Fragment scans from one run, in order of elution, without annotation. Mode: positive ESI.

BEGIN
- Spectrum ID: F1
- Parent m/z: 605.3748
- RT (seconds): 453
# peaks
538.404 (100)
537.388 (90)
603.409 (61)
409.285 (39)
516.155 (39)
181.969 (34)
279.218 (34)
466.328 (34)
119.092 (32)
602.790 (29)
294.964 (28)
269.146 (27)
543.382 (26)
585.453 (26)
603.357 (26)
517.349 (25)
521.395 (25)
536.118 (25)
560.457 (25)
158.971 (24)
353.215 (22)
543.308 (22)
529.406 (22)
129.987 (21)
501.488 (21)
456.695 (20)
602.566 (20)
394.202 (20)
500.237 (20)
352.826 (19)
539.414 (19)
475.133 (18)
539.377 (18)
540.287 (18)
501.314 (18)
544.379 (17)
END

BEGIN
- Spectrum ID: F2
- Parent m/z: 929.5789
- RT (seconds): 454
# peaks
415.185 (100)
537.396 (77)
538.395 (57)
107.973 (24)
416.189 (23)
452.875 (21)
243.944 (19)
353.136 (19)
794.587 (18)
123.043 (18)
172.114 (18)
585.202 (18)
927.261 (18)
244.837 (17)
287.185 (16)
414.305 (16)
539.406 (16)
575.307 (16)
117.057 (15)
413.297 (15)
418.191 (15)
631.390 (15)
567.296 (15)
419.258 (15)
414.982 (14)
417.186 (14)
439.803 (14)
306.989 (13)
308.834 (13)
530.854 (13)
550.317 (13)
569.365 (13)
621.755 (13)
724.950 (13)
790.010 (13)
925.619 (13)
END

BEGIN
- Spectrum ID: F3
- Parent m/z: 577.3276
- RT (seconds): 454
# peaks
240.958 (100)
222.953 (83)
574.397 (81)
168.937 (76)
186.948 (67)
409.147 (66)
575.401 (52)
142.945 (51)
242.955 (46)
126.012 (44)
357.138 (42)
371.167 (39)
411.155 (39)
446.254 (38)
562.127 (38)
365.221 (37)
266.868 (35)
282.273 (35)
574.434 (35)
95.926 (34)
226.957 (34)
244.960 (32)
572.213 (32)
224.947 (30)
410.135 (30)
237.116 (28)
129.982 (25)
184.883 (25)
194.915 (25)
573.375 (25)
392.832 (23)
574.873 (22)
444.310 (20)
186.915 (17)
521.450 (16)
266.988 (12)
END

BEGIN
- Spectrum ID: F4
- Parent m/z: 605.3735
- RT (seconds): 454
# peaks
537.393 (100)
538.387 (47)
279.313 (26)
601.925 (26)
282.291 (25)
543.373 (25)
158.964 (24)
269.152 (24)
603.412 (23)
556.624 (23)
135.003 (22)
539.400 (20)
184.883 (19)
202.900 (19)
242.122 (19)
537.294 (19)
603.467 (19)
271.118 (18)
438.443 (18)
313.147 (17)
320.865 (17)
324.318 (17)
287.809 (16)
499.271 (16)
602.434 (16)
167.057 (16)
190.047 (16)
283.265 (16)
236.935 (15)
246.150 (15)
577.352 (15)
426.355 (14)
153.989 (14)
231.156 (14)
468.183 (14)
200.858 (12)
END

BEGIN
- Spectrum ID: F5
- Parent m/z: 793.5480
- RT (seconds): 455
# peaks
537.400 (100)
201.126 (68)
205.765 (60)
718.603 (56)
321.125 (54)
409.229 (53)
403.140 (51)
277.175 (49)
708.443 (48)
278.213 (46)
462.203 (46)
289.192 (45)
538.397 (44)
539.409 (42)
226.942 (41)
367.179 (41)
622.862 (41)
539.372 (40)
748.040 (39)
492.755 (38)
513.333 (38)
252.887 (36)
274.056 (36)
158.959 (35)
520.733 (35)
791.459 (33)
376.042 (31)
254.199 (29)
183.045 (27)
775.771 (27)
444.918 (26)
730.577 (26)
790.463 (26)
587.163 (25)
586.219 (21)
674.382 (21)
END

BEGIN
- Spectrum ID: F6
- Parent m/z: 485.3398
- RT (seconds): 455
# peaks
485.339 (100)
213.115 (57)
102.072 (47)
129.991 (47)
108.078 (39)
327.066 (39)
381.282 (39)
482.273 (39)
261.119 (38)
262.078 (37)
336.894 (35)
172.118 (31)
483.368 (27)
182.910 (22)
268.255 (21)
419.059 (18)
148.873 (5)
END

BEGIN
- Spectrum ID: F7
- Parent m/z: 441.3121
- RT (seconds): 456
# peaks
441.317 (100)
142.864 (22)
315.159 (22)
438.519 (18)
247.122 (18)
359.256 (18)
386.285 (18)
186.888 (16)
136.918 (16)
357.918 (16)
140.177 (15)
155.019 (15)
438.257 (14)
322.118 (14)
400.161 (14)
145.047 (13)
371.164 (12)
282.804 (12)
358.705 (11)
381.344 (11)
131.090 (11)
258.255 (10)
439.240 (10)
370.819 (9)
355.805 (8)
343.734 (7)
245.052 (6)
END

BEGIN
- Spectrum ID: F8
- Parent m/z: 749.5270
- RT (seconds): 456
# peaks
517.282 (100)
711.393 (85)
570.416 (82)
320.848 (80)
144.157 (76)
709.402 (76)
385.249 (75)
423.225 (75)
305.127 (73)
548.470 (73)
552.379 (73)
710.422 (73)
747.502 (73)
207.064 (71)
240.102 (71)
661.483 (71)
199.099 (69)
429.134 (69)
681.483 (67)
573.996 (65)
745.827 (65)
275.029 (64)
632.402 (64)
418.204 (62)
220.114 (60)
320.876 (60)
649.498 (60)
216.930 (58)
386.230 (58)
538.413 (58)
664.948 (58)
181.087 (56)
226.949 (56)
229.839 (56)
595.037 (56)
716.509 (56)
END

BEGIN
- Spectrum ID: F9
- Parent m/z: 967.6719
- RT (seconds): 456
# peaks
967.683 (100)
381.294 (44)
455.274 (30)
303.832 (28)
538.392 (28)
226.954 (28)
143.028 (27)
418.196 (24)
537.398 (24)
315.141 (23)
156.151 (23)
387.107 (23)
697.763 (23)
107.967 (22)
252.890 (22)
353.919 (21)
364.895 (21)
184.891 (20)
197.981 (20)
451.292 (20)
454.882 (20)
516.201 (20)
222.880 (20)
406.119 (20)
334.971 (19)
403.888 (19)
272.977 (18)
617.412 (18)
277.179 (18)
453.253 (18)
454.288 (18)
551.509 (18)
889.325 (18)
441.220 (17)
589.531 (17)
965.639 (17)
END

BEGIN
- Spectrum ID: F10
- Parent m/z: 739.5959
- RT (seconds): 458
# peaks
737.499 (100)
381.297 (92)
382.313 (51)
385.231 (42)
383.304 (34)
736.524 (32)
268.963 (27)
381.340 (27)
736.487 (26)
622.893 (24)
513.401 (22)
532.457 (22)
616.339 (22)
727.579 (21)
476.293 (20)
375.255 (20)
487.354 (20)
492.283 (20)
542.557 (19)
342.212 (19)
451.230 (19)
699.484 (18)
703.532 (18)
277.149 (17)
160.970 (17)
431.206 (17)
630.377 (17)
242.848 (16)
540.325 (16)
130.166 (16)
494.087 (16)
669.415 (16)
239.239 (15)
735.472 (15)
243.950 (15)
347.156 (15)
END

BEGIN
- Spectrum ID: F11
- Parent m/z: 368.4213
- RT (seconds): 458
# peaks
368.424 (100)
184.883 (14)
286.349 (14)
313.130 (14)
251.153 (14)
286.909 (13)
347.887 (12)
280.006 (12)
324.319 (11)
183.816 (11)
363.125 (10)
163.971 (2)
END

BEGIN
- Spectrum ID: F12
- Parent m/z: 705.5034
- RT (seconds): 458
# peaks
705.513 (100)
703.508 (24)
375.140 (17)
109.095 (16)
226.944 (15)
279.151 (15)
158.967 (15)
309.114 (14)
701.469 (14)
226.967 (13)
278.905 (13)
345.215 (13)
602.034 (13)
232.132 (13)
227.096 (12)
277.942 (12)
454.754 (12)
273.138 (12)
579.977 (12)
537.381 (12)
547.287 (12)
623.405 (11)
538.393 (10)
620.392 (10)
255.139 (10)
480.271 (10)
569.366 (10)
261.071 (10)
347.994 (10)
453.779 (10)
367.004 (9)
632.442 (9)
539.391 (9)
291.291 (8)
490.655 (8)
607.060 (8)
END

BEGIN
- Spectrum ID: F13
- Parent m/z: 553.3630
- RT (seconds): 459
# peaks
551.628 (100)
550.619 (79)
218.163 (56)
298.352 (54)
483.915 (48)
226.951 (46)
180.094 (44)
283.265 (43)
191.033 (41)
382.304 (41)
115.020 (40)
299.345 (38)
551.350 (38)
264.156 (37)
313.178 (37)
324.297 (36)
518.323 (36)
471.331 (34)
292.154 (33)
551.428 (33)
355.819 (32)
130.989 (31)
326.296 (31)
186.885 (29)
465.271 (29)
386.241 (26)
425.241 (26)
551.461 (26)
265.894 (25)
134.138 (24)
137.079 (23)
539.367 (22)
184.896 (19)
548.106 (19)
550.872 (19)
END

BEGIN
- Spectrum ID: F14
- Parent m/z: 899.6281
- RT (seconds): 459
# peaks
537.398 (100)
538.402 (46)
539.396 (28)
340.339 (9)
231.105 (9)
328.161 (8)
896.576 (8)
163.118 (8)
398.100 (8)
269.962 (8)
371.166 (8)
311.167 (8)
158.959 (7)
234.293 (7)
121.075 (7)
488.985 (7)
369.210 (7)
540.379 (7)
527.087 (6)
563.236 (6)
407.740 (6)
539.251 (6)
415.160 (6)
416.191 (6)
469.764 (6)
385.232 (6)
423.265 (6)
459.976 (6)
529.429 (6)
180.078 (6)
584.682 (6)
627.515 (6)
370.209 (6)
465.675 (6)
541.403 (6)
243.934 (6)
END

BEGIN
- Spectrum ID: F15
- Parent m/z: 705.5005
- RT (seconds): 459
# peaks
705.510 (100)
703.516 (35)
480.261 (33)
642.375 (21)
703.498 (21)
381.285 (20)
140.141 (19)
344.298 (19)
164.157 (19)
462.040 (18)
643.439 (18)
283.188 (17)
107.964 (16)
407.194 (16)
329.240 (15)
293.158 (15)
318.182 (15)
357.142 (15)
368.140 (15)
504.273 (15)
580.378 (15)
635.372 (15)
620.525 (15)
672.904 (15)
184.888 (14)
347.296 (14)
361.253 (14)
320.149 (14)
559.115 (14)
591.370 (14)
268.956 (13)
288.944 (13)
181.950 (13)
265.105 (13)
308.725 (13)
701.974 (13)
END

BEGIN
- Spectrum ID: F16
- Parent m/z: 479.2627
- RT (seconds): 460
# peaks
479.270 (100)
259.253 (17)
228.188 (16)
246.174 (15)
442.244 (15)
260.090 (12)
477.378 (11)
418.203 (10)
378.210 (9)
184.880 (9)
346.323 (9)
326.257 (8)
373.306 (8)
413.313 (8)
344.154 (5)
441.871 (3)
END

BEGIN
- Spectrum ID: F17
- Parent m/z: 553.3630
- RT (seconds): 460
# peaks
550.627 (100)
551.629 (56)
284.812 (48)
298.350 (42)
226.957 (39)
249.917 (39)
385.170 (39)
205.060 (37)
507.272 (37)
528.632 (37)
519.438 (36)
117.955 (35)
326.308 (35)
550.830 (35)
205.081 (34)
317.888 (34)
115.962 (34)
186.089 (34)
239.882 (32)
318.978 (30)
470.368 (30)
277.162 (29)
351.664 (29)
550.433 (28)
553.370 (27)
284.258 (26)
551.373 (26)
174.132 (25)
551.410 (25)
275.081 (23)
386.166 (22)
504.349 (21)
509.278 (21)
551.484 (19)
200.867 (17)
551.335 (17)
END

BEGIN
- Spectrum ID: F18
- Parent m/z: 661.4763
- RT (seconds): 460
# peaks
659.773 (100)
582.418 (96)
658.720 (88)
528.376 (86)
659.425 (86)
387.854 (81)
486.286 (81)
628.413 (81)
184.891 (79)
418.187 (75)
200.949 (70)
253.872 (68)
335.210 (68)
488.307 (68)
196.131 (67)
233.921 (67)
238.150 (65)
162.912 (63)
264.710 (63)
320.847 (63)
643.581 (63)
242.844 (61)
414.759 (61)
537.399 (61)
261.077 (60)
599.438 (60)
652.879 (60)
519.488 (58)
459.298 (56)
495.201 (56)
447.302 (54)
493.290 (54)
324.924 (53)
559.548 (53)
620.827 (53)
635.302 (53)
END

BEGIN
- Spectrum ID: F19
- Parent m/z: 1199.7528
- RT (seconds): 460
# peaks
203.141 (100)
921.582 (89)
901.580 (73)
922.582 (73)
219.175 (72)
465.228 (65)
816.947 (63)
244.955 (62)
923.573 (62)
299.180 (61)
243.950 (59)
689.710 (59)
277.182 (58)
430.267 (58)
442.855 (58)
539.362 (56)
546.755 (56)
629.396 (56)
961.417 (56)
242.776 (55)
330.252 (55)
516.711 (55)
1102.795 (54)
281.924 (52)
499.987 (52)
538.401 (51)
686.431 (51)
1119.833 (51)
311.125 (48)
912.976 (48)
355.065 (46)
447.899 (46)
475.185 (46)
625.801 (46)
1195.896 (46)
226.950 (45)
END

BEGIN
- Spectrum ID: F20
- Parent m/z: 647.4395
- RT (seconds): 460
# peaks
535.323 (100)
111.877 (69)
536.316 (68)
254.300 (66)
291.229 (65)
645.420 (65)
208.047 (59)
185.899 (58)
223.055 (58)
339.345 (56)
424.113 (55)
385.408 (54)
196.069 (52)
406.331 (52)
454.282 (52)
231.047 (51)
423.212 (51)
478.283 (51)
568.026 (49)
344.172 (48)
457.312 (48)
456.302 (47)
584.379 (47)
538.384 (46)
371.148 (45)
190.148 (42)
226.952 (42)
298.175 (42)
572.894 (42)
192.143 (41)
541.370 (41)
645.516 (41)
154.086 (40)
454.253 (40)
505.373 (40)
515.377 (40)
END

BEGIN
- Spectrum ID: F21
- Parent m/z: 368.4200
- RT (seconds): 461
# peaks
368.425 (100)
330.335 (31)
95.084 (26)
170.909 (22)
341.177 (22)
279.939 (20)
130.994 (17)
285.911 (16)
309.173 (14)
END

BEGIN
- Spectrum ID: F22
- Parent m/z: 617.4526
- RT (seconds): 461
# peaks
617.451 (100)
240.964 (16)
409.149 (16)
579.353 (16)
267.025 (15)
331.650 (14)
257.941 (13)
577.340 (13)
428.223 (12)
129.987 (11)
430.301 (11)
182.087 (11)
196.991 (11)
219.173 (11)
422.395 (10)
551.411 (10)
242.956 (10)
294.126 (10)
615.726 (10)
168.940 (10)
178.951 (10)
211.101 (10)
241.161 (10)
415.968 (10)
310.340 (9)
138.062 (9)
156.943 (9)
177.115 (9)
505.473 (9)
615.589 (9)
134.946 (9)
421.266 (9)
579.780 (9)
165.084 (9)
254.971 (9)
188.948 (8)
END

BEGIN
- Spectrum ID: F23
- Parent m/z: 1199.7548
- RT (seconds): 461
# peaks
1199.770 (100)
921.607 (15)
921.589 (14)
216.151 (12)
411.202 (11)
922.613 (11)
334.818 (10)
156.953 (9)
184.891 (9)
384.901 (8)
449.199 (8)
771.658 (8)
372.169 (8)
649.057 (8)
546.752 (7)
817.136 (7)
898.710 (7)
444.864 (7)
730.277 (7)
175.032 (7)
787.842 (7)
265.969 (7)
539.391 (7)
1194.295 (7)
1029.740 (7)
760.668 (7)
803.477 (7)
817.529 (7)
1183.309 (7)
480.781 (6)
676.343 (6)
686.396 (6)
226.959 (6)
410.184 (6)
799.741 (6)
806.747 (6)
END

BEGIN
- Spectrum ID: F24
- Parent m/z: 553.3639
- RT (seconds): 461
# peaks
550.621 (100)
185.080 (81)
551.365 (63)
107.023 (57)
364.233 (53)
226.859 (52)
305.162 (52)
549.613 (48)
174.131 (46)
551.314 (45)
140.083 (43)
550.325 (43)
186.092 (41)
218.151 (41)
422.186 (41)
282.275 (38)
198.101 (37)
255.916 (37)
283.145 (37)
438.198 (37)
171.063 (36)
216.924 (36)
298.348 (36)
375.255 (36)
384.304 (36)
107.048 (35)
226.047 (35)
267.080 (35)
453.312 (35)
184.894 (34)
465.238 (34)
158.112 (33)
439.228 (33)
313.186 (30)
158.869 (29)
551.624 (28)
END

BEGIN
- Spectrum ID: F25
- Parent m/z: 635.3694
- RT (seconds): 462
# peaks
632.438 (100)
205.086 (72)
633.441 (47)
251.092 (38)
177.089 (36)
233.081 (35)
269.109 (34)
633.145 (33)
226.953 (32)
311.289 (32)
576.383 (30)
153.090 (30)
512.824 (29)
223.091 (28)
365.229 (27)
305.249 (27)
246.087 (26)
516.342 (26)
211.093 (25)
131.080 (24)
189.096 (24)
234.086 (23)
306.129 (23)
186.804 (23)
284.268 (23)
204.093 (22)
516.079 (22)
238.144 (21)
159.079 (21)
97.029 (20)
213.101 (20)
403.224 (20)
145.059 (20)
110.961 (19)
261.158 (19)
373.222 (19)
END

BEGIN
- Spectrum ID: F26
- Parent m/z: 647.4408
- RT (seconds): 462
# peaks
647.447 (100)
284.150 (49)
344.180 (43)
434.286 (42)
478.288 (29)
590.404 (28)
579.387 (27)
129.984 (25)
128.949 (25)
538.356 (24)
108.093 (23)
405.181 (23)
453.189 (23)
229.088 (22)
273.125 (22)
536.329 (22)
645.907 (22)
158.961 (22)
418.257 (22)
424.204 (21)
272.162 (21)
310.915 (21)
406.199 (21)
559.375 (21)
137.065 (20)
183.069 (20)
301.163 (20)
395.180 (20)
535.377 (20)
106.037 (19)
117.068 (18)
125.060 (18)
396.264 (18)
510.474 (18)
591.423 (18)
140.080 (18)
END

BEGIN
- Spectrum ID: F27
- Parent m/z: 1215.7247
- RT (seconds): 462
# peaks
1215.733 (100)
132.985 (13)
405.842 (13)
890.952 (12)
961.413 (12)
376.942 (11)
537.424 (11)
913.934 (10)
524.796 (10)
322.790 (10)
477.318 (9)
668.545 (9)
702.534 (9)
1097.529 (9)
158.956 (9)
504.354 (9)
1213.687 (9)
1211.913 (9)
401.910 (8)
534.199 (8)
962.672 (8)
497.827 (8)
525.846 (8)
1157.734 (8)
1213.216 (8)
407.817 (8)
742.369 (8)
788.378 (8)
861.011 (8)
938.453 (8)
1181.516 (8)
584.712 (8)
603.314 (8)
936.728 (8)
982.715 (8)
393.847 (7)
END

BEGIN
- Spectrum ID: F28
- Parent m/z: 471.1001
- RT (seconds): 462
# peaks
116.054 (100)
282.185 (40)
306.115 (35)
172.114 (33)
136.155 (32)
240.849 (32)
288.039 (30)
286.027 (28)
185.102 (26)
266.777 (26)
221.800 (24)
196.006 (23)
245.080 (22)
277.010 (22)
357.259 (22)
285.121 (15)
453.172 (13)
261.822 (4)
END

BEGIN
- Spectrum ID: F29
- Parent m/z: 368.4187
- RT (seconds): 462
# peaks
324.362 (100)
163.136 (93)
184.885 (70)
145.097 (66)
366.360 (62)
129.996 (59)
197.950 (59)
324.329 (59)
237.181 (54)
97.100 (52)
295.166 (46)
313.919 (45)
247.081 (32)
283.313 (25)
200.938 (9)
END

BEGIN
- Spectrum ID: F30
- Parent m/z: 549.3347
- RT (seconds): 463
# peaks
549.342 (100)
185.079 (71)
489.320 (55)
207.069 (41)
225.078 (39)
179.069 (37)
298.349 (37)
439.235 (37)
377.202 (34)
433.257 (34)
184.891 (32)
198.084 (28)
156.074 (27)
265.067 (27)
525.399 (27)
179.113 (27)
171.055 (26)
124.054 (26)
216.134 (25)
111.122 (25)
219.117 (25)
546.807 (25)
95.094 (24)
133.059 (24)
226.084 (24)
127.078 (23)
139.080 (23)
152.072 (23)
547.348 (23)
178.094 (22)
516.102 (22)
151.076 (22)
190.085 (22)
280.742 (21)
381.154 (21)
105.070 (20)
END

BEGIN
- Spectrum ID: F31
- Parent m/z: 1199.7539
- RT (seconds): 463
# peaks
1199.769 (100)
226.955 (14)
537.417 (13)
220.185 (13)
219.180 (12)
743.552 (7)
1157.646 (7)
409.886 (7)
1116.302 (7)
1197.910 (7)
165.051 (7)
566.899 (7)
690.626 (7)
396.193 (7)
1183.892 (7)
1193.491 (7)
1140.100 (6)
563.213 (6)
772.533 (6)
580.816 (6)
632.863 (6)
875.032 (6)
171.076 (5)
262.181 (5)
580.101 (5)
729.277 (5)
1193.643 (5)
537.390 (5)
922.581 (5)
250.138 (5)
329.132 (5)
519.267 (5)
241.158 (5)
301.215 (5)
568.901 (5)
619.302 (5)
END

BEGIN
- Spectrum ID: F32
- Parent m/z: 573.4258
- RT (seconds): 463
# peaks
107.967 (100)
166.091 (77)
515.374 (65)
284.943 (63)
168.966 (62)
265.116 (61)
289.111 (61)
461.306 (58)
503.734 (58)
346.780 (57)
251.085 (56)
479.308 (56)
571.472 (51)
123.948 (49)
377.232 (49)
348.187 (47)
531.263 (46)
303.156 (44)
321.244 (43)
481.227 (43)
488.955 (43)
570.359 (43)
237.012 (42)
349.165 (41)
205.089 (38)
295.306 (38)
299.208 (38)
534.273 (38)
240.951 (37)
241.977 (37)
571.576 (37)
371.157 (36)
464.015 (36)
470.054 (36)
544.372 (36)
123.830 (35)
END

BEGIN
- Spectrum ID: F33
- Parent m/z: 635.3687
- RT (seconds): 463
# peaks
633.435 (100)
251.093 (91)
632.444 (83)
205.087 (74)
209.080 (68)
576.361 (68)
633.386 (56)
326.160 (48)
159.081 (44)
161.096 (36)
578.358 (35)
233.077 (32)
308.146 (31)
309.212 (31)
234.080 (30)
243.727 (30)
520.304 (29)
173.055 (28)
310.315 (28)
212.109 (26)
226.955 (26)
244.131 (26)
301.142 (26)
483.391 (26)
129.986 (26)
181.095 (26)
462.217 (26)
145.068 (25)
311.277 (25)
396.261 (25)
598.392 (25)
249.104 (24)
499.975 (24)
161.054 (23)
269.107 (23)
325.194 (23)
END

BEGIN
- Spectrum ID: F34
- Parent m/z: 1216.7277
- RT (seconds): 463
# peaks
1216.745 (100)
478.807 (18)
532.360 (18)
129.991 (17)
844.633 (16)
394.863 (16)
766.212 (16)
207.947 (14)
498.241 (14)
165.935 (13)
243.938 (13)
574.187 (13)
1206.778 (13)
320.851 (13)
371.111 (13)
226.946 (12)
690.726 (12)
699.442 (12)
706.565 (12)
1214.854 (12)
265.959 (12)
970.029 (12)
1130.691 (12)
543.272 (12)
277.083 (11)
932.670 (11)
339.119 (11)
565.317 (11)
610.812 (11)
729.583 (11)
798.481 (11)
527.838 (10)
725.825 (10)
337.932 (10)
427.145 (10)
627.018 (10)
END

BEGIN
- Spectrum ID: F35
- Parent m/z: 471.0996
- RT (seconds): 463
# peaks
172.116 (100)
116.052 (91)
171.912 (32)
131.996 (31)
250.122 (29)
381.329 (25)
129.998 (24)
235.966 (24)
128.144 (23)
226.946 (23)
174.193 (22)
229.095 (22)
268.014 (22)
174.119 (21)
117.051 (20)
204.150 (20)
147.116 (19)
202.867 (19)
288.046 (19)
380.133 (18)
173.115 (17)
206.017 (17)
270.035 (17)
471.106 (17)
469.360 (16)
469.330 (16)
172.030 (14)
255.798 (14)
319.135 (14)
301.035 (12)
175.074 (11)
285.027 (11)
172.192 (7)
269.025 (7)
187.054 (6)
411.281 (5)
END

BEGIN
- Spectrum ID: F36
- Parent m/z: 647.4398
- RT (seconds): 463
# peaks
647.448 (100)
535.325 (57)
645.449 (41)
284.148 (27)
515.356 (22)
396.276 (22)
457.322 (21)
298.159 (20)
479.269 (20)
504.976 (19)
450.685 (18)
184.876 (18)
368.160 (18)
195.102 (18)
311.937 (18)
401.109 (17)
421.271 (17)
510.942 (17)
280.159 (17)
572.847 (17)
561.425 (16)
207.084 (16)
302.159 (16)
568.429 (16)
233.198 (15)
423.222 (15)
579.387 (15)
590.405 (15)
268.957 (15)
424.213 (15)
618.931 (15)
340.355 (14)
365.093 (14)
643.931 (14)
462.242 (13)
536.340 (13)
END

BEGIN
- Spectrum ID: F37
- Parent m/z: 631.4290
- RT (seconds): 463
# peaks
518.264 (100)
205.088 (74)
629.434 (61)
272.136 (60)
458.284 (58)
575.373 (58)
191.072 (56)
210.033 (55)
233.087 (54)
135.965 (53)
189.129 (53)
240.966 (53)
207.115 (52)
139.130 (51)
245.141 (51)
269.104 (51)
427.305 (51)
147.070 (49)
231.066 (49)
498.299 (49)
612.491 (49)
153.048 (48)
161.104 (48)
335.154 (48)
359.897 (46)
459.295 (46)
576.378 (45)
628.918 (45)
159.964 (44)
215.076 (44)
598.874 (44)
129.991 (43)
143.083 (43)
307.151 (43)
457.254 (43)
216.143 (42)
END

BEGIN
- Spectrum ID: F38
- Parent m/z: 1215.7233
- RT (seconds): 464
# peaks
1215.732 (100)
515.026 (12)
122.924 (12)
477.818 (11)
605.775 (11)
689.193 (11)
1211.898 (11)
800.759 (11)
1131.292 (11)
1146.856 (11)
777.513 (10)
281.957 (10)
483.718 (10)
779.395 (10)
799.223 (10)
331.175 (9)
483.762 (9)
430.908 (9)
362.924 (9)
1213.878 (9)
436.154 (9)
609.116 (9)
537.400 (8)
554.743 (8)
648.443 (8)
328.894 (8)
478.179 (8)
198.023 (8)
550.312 (8)
572.509 (8)
855.821 (8)
196.803 (7)
404.092 (7)
603.338 (7)
803.538 (7)
887.574 (7)
END

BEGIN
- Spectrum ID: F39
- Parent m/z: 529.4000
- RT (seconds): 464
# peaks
529.406 (100)
140.143 (22)
135.004 (16)
135.080 (14)
116.073 (13)
179.070 (12)
133.068 (11)
217.053 (11)
227.191 (11)
105.869 (11)
429.084 (10)
482.384 (10)
328.731 (10)
334.742 (10)
142.933 (10)
225.074 (10)
206.869 (10)
189.052 (9)
161.058 (9)
207.061 (9)
276.242 (9)
523.780 (9)
527.042 (9)
143.015 (9)
195.844 (9)
214.105 (9)
512.688 (9)
143.860 (8)
259.937 (8)
380.816 (8)
258.856 (8)
519.829 (8)
527.430 (8)
500.891 (8)
484.340 (8)
337.233 (7)
END

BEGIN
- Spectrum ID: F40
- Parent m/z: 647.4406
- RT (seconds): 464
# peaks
647.449 (100)
535.328 (30)
536.327 (18)
213.081 (16)
241.105 (15)
366.264 (15)
396.276 (14)
423.200 (13)
238.147 (13)
223.097 (13)
554.405 (13)
195.109 (12)
184.892 (12)
398.800 (12)
645.555 (12)
175.148 (11)
317.229 (11)
413.475 (11)
533.311 (11)
534.304 (11)
644.673 (11)
221.074 (10)
259.109 (10)
537.413 (10)
373.114 (10)
512.058 (10)
286.154 (10)
538.286 (10)
645.455 (10)
378.218 (9)
423.233 (9)
424.221 (9)
538.383 (9)
645.512 (9)
461.248 (9)
614.171 (9)
END

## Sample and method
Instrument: maXis
Method: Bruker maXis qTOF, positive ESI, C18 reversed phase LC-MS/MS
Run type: standard
Material: natural product library compound MLS001140964
Study: NIH Natural Products Library
MassIVE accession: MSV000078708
